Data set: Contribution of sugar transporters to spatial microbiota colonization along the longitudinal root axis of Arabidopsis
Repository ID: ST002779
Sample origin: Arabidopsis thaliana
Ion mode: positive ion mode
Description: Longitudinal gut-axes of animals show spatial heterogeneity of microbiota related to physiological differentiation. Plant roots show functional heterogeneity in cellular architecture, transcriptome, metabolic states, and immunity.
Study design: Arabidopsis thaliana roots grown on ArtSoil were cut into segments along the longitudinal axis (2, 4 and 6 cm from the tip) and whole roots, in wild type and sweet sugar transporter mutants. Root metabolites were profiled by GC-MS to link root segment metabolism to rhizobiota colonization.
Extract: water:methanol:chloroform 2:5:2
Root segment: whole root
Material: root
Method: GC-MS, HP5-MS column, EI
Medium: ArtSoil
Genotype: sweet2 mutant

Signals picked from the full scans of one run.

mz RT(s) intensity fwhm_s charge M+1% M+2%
315.1 885 3.2e3 2 - - -
347.1 885 2.9e3 3 - - -
153.0 885 2.4e3 2 - - -
184.0 885 2.3e3 2 - - -
351.1 885 2.3e3 2 - - -
289.0 885 2.2e3 2 - - -
394.1 885 2.0e3 2 - - -
197.1 885 1.9e3 2 - - -
407.2 885 1.8e3 2 - - -
121.0 885 1.6e3 2 - - -
213.0 885 1.6e3 2 - - -
265.1 885 1.5e4 2 1 29 13
132.1 885 1.4e4 2 - - -
270.1 885 1.4e4 2 - - -
333.1 885 1.3e4 2 - - -
174.1 885 1.3e4 2 - - -
358.2 885 1.2e4 2 - - -
268.1 885 1.2e4 2 - - -
331.1 885 1.2e4 2 - - -
113.0 885 1.1e4 2 - - -
228.1 885 1.0e4 2 - - -
304.1 885 9.6e3 2 - - -
144.0 885 8.9e3 2 - - -
188.1 885 8.8e3 3 - - -
187.1 885 8.7e3 2 - - -
214.1 885 8.6e3 2 - - -
334.1 885 8.3e3 2 1 37 -
126.0 885 8.1e3 3 - - -
336.1 885 7.9e3 2 1 34 17
261.1 885 7.7e3 2 - - -
200.1 885 7.7e3 2 - - -
86.0 885 7.4e3 2 - - -
290.1 885 7.1e3 2 - - -
317.1 885 6.7e3 2 - - -
141.0 885 6.7e3 2 - - -
170.0 885 6.6e3 2 - - -
155.1 885 6.2e3 2 - - -
70.0 885 6.2e3 2 - - -
303.1 885 6.2e3 2 - - -
554.3 885 6.2e3 2 1 48 -
